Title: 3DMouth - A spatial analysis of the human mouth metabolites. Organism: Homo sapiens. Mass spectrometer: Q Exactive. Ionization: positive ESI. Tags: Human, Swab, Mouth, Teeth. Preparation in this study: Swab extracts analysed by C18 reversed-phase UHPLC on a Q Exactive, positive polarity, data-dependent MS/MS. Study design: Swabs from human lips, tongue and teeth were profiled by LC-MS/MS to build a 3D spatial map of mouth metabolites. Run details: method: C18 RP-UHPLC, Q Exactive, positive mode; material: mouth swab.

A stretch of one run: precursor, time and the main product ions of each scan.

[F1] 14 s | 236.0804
155.070 27
169.933 13
183.912 20
201.923 26
203.938 21
213.923 100
214.089 11
219.933 13
231.933 20
236.080 39

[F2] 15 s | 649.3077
95.940 4
111.045 17
155.070 100
173.084 26
197.945 4
217.111 35
243.841 4
334.278 5
563.758 5

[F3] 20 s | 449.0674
112.896 27
155.070 32
162.977 28
196.878 43
212.852 100
214.853 33
283.019 88
365.105 33
381.079 46
433.206 27

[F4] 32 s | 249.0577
88.041 4
111.046 4
118.087 15
136.062 100
188.927 4
193.063 5
203.051 4
222.047 7
240.058 4
249.062 14

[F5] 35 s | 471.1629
136.063 1
471.163 100

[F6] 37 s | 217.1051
83.050 3
85.029 2
101.060 2
111.044 8
129.055 4
155.070 17
172.952 4
173.081 12
190.963 2
217.105 100

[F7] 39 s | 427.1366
136.062 100
219.020 8
243.021 12
261.032 9
279.043 13
297.054 8
307.039 9
321.056 9
348.077 9
427.136 29

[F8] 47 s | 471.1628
471.163 100

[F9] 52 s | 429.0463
136.062 17
185.015 14
203.023 100
204.029 5
221.033 60
222.039 5
282.994 6
301.000 15
331.070 88
332.073 15

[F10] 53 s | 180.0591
111.970 2
124.051 16
130.982 2
136.076 3
142.061 8
147.079 3
158.977 2
165.036 5
174.988 1
180.059 100

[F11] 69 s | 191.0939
83.050 18
101.060 50
111.044 47
116.966 27
129.055 29
139.982 37
149.071 19
155.070 41
167.977 51
173.081 100

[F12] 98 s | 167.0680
84.960 38
102.972 10
116.966 23
120.981 7
123.093 6
126.091 100
127.075 8
139.982 18
149.071 7
167.070 21

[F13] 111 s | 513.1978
151.034 20
173.019 6
173.081 6
253.055 6
257.050 27
257.099 12
259.075 10
279.081 100
280.085 13
385.097 6

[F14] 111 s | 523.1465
116.963 3
160.989 3
179.000 27
271.026 16
288.029 16
289.036 100
290.039 15
291.037 7
306.039 3
307.045 3

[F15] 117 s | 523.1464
116.963 3
160.989 3
179.000 28
271.026 16
288.028 16
289.036 100
290.039 16
291.037 6
306.039 4
307.045 3

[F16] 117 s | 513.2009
151.034 18
173.018 5
173.081 5
253.055 5
257.050 23
257.099 13
259.075 9
279.081 100
280.084 13
385.097 5

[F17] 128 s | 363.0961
119.002 6
145.019 5
163.028 44
181.038 13
255.054 5
273.064 100
274.068 12
291.075 37
292.078 6
317.090 17

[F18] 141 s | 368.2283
111.044 9
129.055 3
155.070 14
173.081 25
199.099 3
217.107 100
218.110 15
261.133 9
323.170 8
348.133 4

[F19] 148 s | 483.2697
83.086 20
84.089 1
121.076 3
123.092 2
149.071 13
167.081 100
168.085 10
193.097 3
249.160 12
250.163 2

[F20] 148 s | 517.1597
163.028 2
203.023 2
229.038 3
247.049 2
273.064 3
301.059 100
302.063 15
303.063 2
319.070 36
320.074 5

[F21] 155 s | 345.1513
86.097 1
155.072 1
173.083 1
257.104 1
345.152 100

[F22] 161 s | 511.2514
511.252 100

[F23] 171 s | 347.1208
80.055 1
89.060 6
102.068 1
114.092 1
133.086 3
155.072 1
175.045 2
177.115 1
232.070 1
347.121 100

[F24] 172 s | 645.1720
119.002 6
145.017 6
163.028 60
181.038 14
191.023 90
192.026 6
209.033 16
365.065 100
366.069 18
383.076 17

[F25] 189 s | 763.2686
145.017 2
163.028 13
181.038 3
273.064 95
274.067 12
291.075 34
292.078 4
401.112 100
402.115 20
403.115 2

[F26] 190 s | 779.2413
179.000 14
271.026 14
288.028 30
289.036 100
290.039 14
291.038 4
306.039 6
417.084 43
418.087 10
419.086 3

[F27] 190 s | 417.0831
116.963 4
123.092 3
160.989 3
179.000 35
271.026 20
288.029 15
289.036 100
290.039 16
291.037 8
417.084 9

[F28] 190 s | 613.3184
612.349 1
613.319 100

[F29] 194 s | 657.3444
657.239 3
657.345 100

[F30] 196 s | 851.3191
163.028 8
181.038 2
273.064 73
274.068 8
291.075 28
292.078 3
317.090 3
445.138 100
446.141 22
447.142 3

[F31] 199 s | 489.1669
145.017 6
163.028 22
251.080 94
252.083 9
255.054 6
273.064 35
291.075 9
361.117 36
362.120 7
489.166 100

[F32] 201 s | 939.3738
163.028 9
251.080 63
252.083 5
255.054 4
273.064 24
291.075 7
361.117 28
362.120 4
489.164 100
490.167 24

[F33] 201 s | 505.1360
179.000 75
245.047 23
267.052 37
271.026 69
288.029 40
289.036 79
315.052 18
377.089 100
378.092 20
505.136 95

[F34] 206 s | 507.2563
506.256 1
507.256 100

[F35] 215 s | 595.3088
594.310 1
595.218 3
595.309 100

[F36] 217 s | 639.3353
597.300 1
639.335 100

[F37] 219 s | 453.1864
111.044 25
155.070 89
156.074 13
173.081 63
217.107 50
218.110 13
219.076 100
220.079 15
237.087 14
261.133 24

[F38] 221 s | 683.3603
682.358 1
683.361 100

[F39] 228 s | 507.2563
507.256 100

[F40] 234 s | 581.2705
111.044 23
155.070 100
173.081 23
193.097 22
217.107 16
231.113 22
259.107 78
260.111 14
303.134 15
581.267 20

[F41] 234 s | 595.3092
595.218 4
595.309 100

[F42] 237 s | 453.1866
111.044 16
155.070 58
173.081 33
175.050 8
217.107 26
219.076 100
220.080 14
237.087 10
261.133 16
281.113 6

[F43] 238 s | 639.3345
155.072 1
639.335 100

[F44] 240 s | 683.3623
683.361 100

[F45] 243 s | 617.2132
103.076 13
163.028 23
251.080 100
252.083 10
273.064 60
291.075 17
361.117 32
489.164 46
490.167 11
617.212 94

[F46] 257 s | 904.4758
89.060 16
111.044 19
133.086 9
155.070 100
156.074 9
173.081 69
217.107 36
261.133 30
342.114 8
389.180 23

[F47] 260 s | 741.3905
89.060 25
111.044 18
133.086 12
137.060 8
155.070 100
156.074 9
173.081 36
217.107 27
261.133 13
389.180 10

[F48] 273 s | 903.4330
111.044 20
149.071 17
155.070 100
173.081 30
193.097 22
217.107 36
259.107 31
261.133 11
365.170 18
433.207 20

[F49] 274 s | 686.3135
111.044 17
155.070 100
173.081 41
217.107 48
219.076 69
261.133 17
281.113 11
389.180 23
433.207 12
669.286 22

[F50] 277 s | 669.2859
111.044 19
155.070 100
156.074 9
173.081 39
217.107 44
219.076 60
261.133 13
281.113 8
389.180 18
433.206 10

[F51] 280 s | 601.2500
111.044 17
149.071 37
155.070 100
173.081 32
193.097 58
217.107 28
219.076 86
261.133 21
321.144 18
601.247 21

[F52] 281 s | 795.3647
83.050 6
111.044 22
129.055 5
155.070 100
156.074 9
173.081 57
174.084 5
217.107 41
389.180 14
433.207 18

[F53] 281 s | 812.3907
111.044 20
155.070 100
156.074 9
173.081 72
217.107 58
218.110 7
389.180 20
433.207 34
434.210 9
649.306 7

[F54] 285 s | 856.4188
111.044 16
129.055 6
155.070 100
156.074 9
173.081 57
217.107 43
261.133 13
389.180 25
433.207 18
605.281 12

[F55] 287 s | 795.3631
111.044 19
155.070 100
173.081 54
217.107 45
219.076 18
251.080 41
273.064 13
361.117 50
389.180 13
433.207 22

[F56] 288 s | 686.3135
111.044 18
155.070 100
173.081 43
217.107 48
219.076 74
261.133 22
281.113 12
389.180 26
433.206 13
669.286 19

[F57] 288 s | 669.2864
111.044 21
155.070 100
156.074 9
173.081 39
217.107 40
219.076 65
220.080 9
261.133 15
281.113 10
389.180 18

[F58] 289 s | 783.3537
111.044 50
129.055 21
149.071 23
155.070 100
173.081 61
185.081 23
217.107 49
259.108 31
401.180 28
617.280 22

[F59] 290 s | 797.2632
155.070 9
163.028 9
251.080 83
252.083 8
273.064 20
317.090 6
361.117 100
362.120 17
471.154 22
472.157 6

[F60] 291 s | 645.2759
111.044 5
155.070 37
217.107 6
219.076 6
251.080 12
273.064 7
322.117 10
344.130 100
345.132 6
361.116 5
